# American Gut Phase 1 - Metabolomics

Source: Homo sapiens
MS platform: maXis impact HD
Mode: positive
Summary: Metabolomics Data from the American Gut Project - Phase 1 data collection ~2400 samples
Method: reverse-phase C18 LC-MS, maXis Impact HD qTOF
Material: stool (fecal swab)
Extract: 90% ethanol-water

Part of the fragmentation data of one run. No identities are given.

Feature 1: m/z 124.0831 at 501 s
mz,intensity
83.0624,8
84.0522,15
107.0593,9
114.0654,9
124.0857,999

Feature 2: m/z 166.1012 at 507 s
mz,intensity
83.0546,43
84.0385,37
108.0409,33
110.0697,32
124.0481,51
124.0855,595
125.0811,116
126.0999,28
126.1595,54
142.9640,30
149.0211,22
150.0660,22
166.0976,999

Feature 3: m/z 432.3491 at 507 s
mz,intensity
98.9835,999
116.9940,107
127.1449,52
164.0809,150
165.0963,67
173.0993,50
179.0084,70
203.1167,77
236.0613,55
259.2230,40
267.1694,67
284.8163,62
334.1457,65
395.1884,52
430.2979,42

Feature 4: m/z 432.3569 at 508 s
mz,intensity
98.9834,999
116.9924,27
124.0868,34
151.0726,43
163.1129,33
164.9827,53
165.0863,75
165.9852,57
180.9755,36
190.0953,36
191.0707,31
191.1051,290
192.1110,48
192.1740,31
194.9955,34
195.9942,45
205.2020,43
263.0746,45
263.8249,41
281.1008,34
307.1099,33
359.2065,27
373.3459,36
429.3315,33
430.2774,38

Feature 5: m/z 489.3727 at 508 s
mz,intensity
83.0812,61
133.0872,76
151.1419,64
155.1760,105
235.0996,70
255.2324,64
257.0834,79
311.2918,999
312.2943,364
431.2797,64
443.2603,47
486.3420,64
487.3311,134
487.3560,131

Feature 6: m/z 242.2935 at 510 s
mz,intensity
85.1044,735
126.0277,823
130.0381,823
142.1663,999
181.0953,588
203.8852,999
218.8396,676

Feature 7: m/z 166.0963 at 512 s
mz,intensity
83.0609,43
85.0379,39
123.0933,58
124.0868,763
125.0823,76
150.0664,45
166.0955,999

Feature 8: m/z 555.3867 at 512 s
mz,intensity
84.0794,13
89.0603,13
115.0676,18
124.0908,29
133.0818,35
161.1418,11
175.1335,19
219.2106,16
227.0786,11
227.1961,37
228.2060,14
249.1694,24
254.2449,12
280.2407,14
280.7383,13
282.2734,15
284.2961,22
296.2545,10
313.3032,12
354.2909,16
373.0885,11
408.2982,19
412.1026,11
433.3972,14
466.3493,12
535.5205,44
536.5502,25
537.5377,11
545.3445,11
552.4000,19
552.4937,22
553.2791,13
553.3490,25
553.3979,13
553.5272,59
555.3851,999

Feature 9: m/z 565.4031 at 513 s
mz,intensity
87.0435,62
99.0630,71
123.1130,76
157.0989,59
162.9059,141
177.1005,56
187.9690,71
212.1992,59
214.1588,82
223.2419,88
251.2626,73
269.2021,82
275.1115,56
281.2989,103
282.2821,212
283.2601,197
283.2983,76
300.3018,62
307.1792,65
310.3072,200
310.3857,59
311.2890,106
312.2931,65
323.2144,56
339.3174,88
382.7725,62
464.3719,71
475.3683,59
494.0068,56
513.4572,73
547.3160,56
562.3149,126
563.2861,56
563.3259,59
563.3865,94
565.4067,999

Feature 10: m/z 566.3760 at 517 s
mz,intensity
193.1142,158
217.1927,60
227.2005,570
233.1718,63
264.2713,54
279.1907,89
281.2917,51
282.2785,134
283.2713,89
284.2905,75
300.2296,81
309.2847,101
310.3078,358
315.2289,107
337.3044,75
359.0199,72
390.2546,48
491.3582,51
505.2614,63
547.4309,51
548.5238,48
550.5601,63
559.5005,81
562.9396,54
563.3364,57
563.3702,48
563.5295,57
564.3322,48
564.3923,89
564.5239,95
566.3738,999

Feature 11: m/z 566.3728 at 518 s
mz,intensity
117.0871,41
133.0848,39
165.1696,44
217.1416,37
224.1269,33
227.1673,33
227.2019,200
239.2333,36
253.0698,28
253.1758,31
254.1423,41
282.2795,103
283.2778,90
299.3001,75
309.2719,31
310.3098,59
311.2531,26
326.7950,37
327.3301,88
355.2007,31
407.2798,28
441.2755,29
466.7856,31
520.4998,31
544.8287,59
549.1521,31
562.4581,39
563.2930,28
563.3789,75
563.5546,34
566.3691,999

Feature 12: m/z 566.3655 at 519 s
mz,intensity
81.0314,103
89.0595,65
95.0841,96
99.0779,117
163.0676,76
168.0648,65
190.8982,93
198.0456,93
208.1685,141
215.1306,86
227.1965,141
228.2003,89
232.0091,82
279.2715,82
281.2953,69
282.2802,292
283.2813,79
284.2803,76
293.2444,79
299.3069,120
302.2064,89
310.3035,182
313.1433,65
327.3365,113
359.2056,86
410.0954,79
521.3265,72
531.4154,69
538.4910,96
559.8140,65
562.8753,113
563.3825,103
563.8917,86
564.3742,62
564.5314,151
566.3693,999
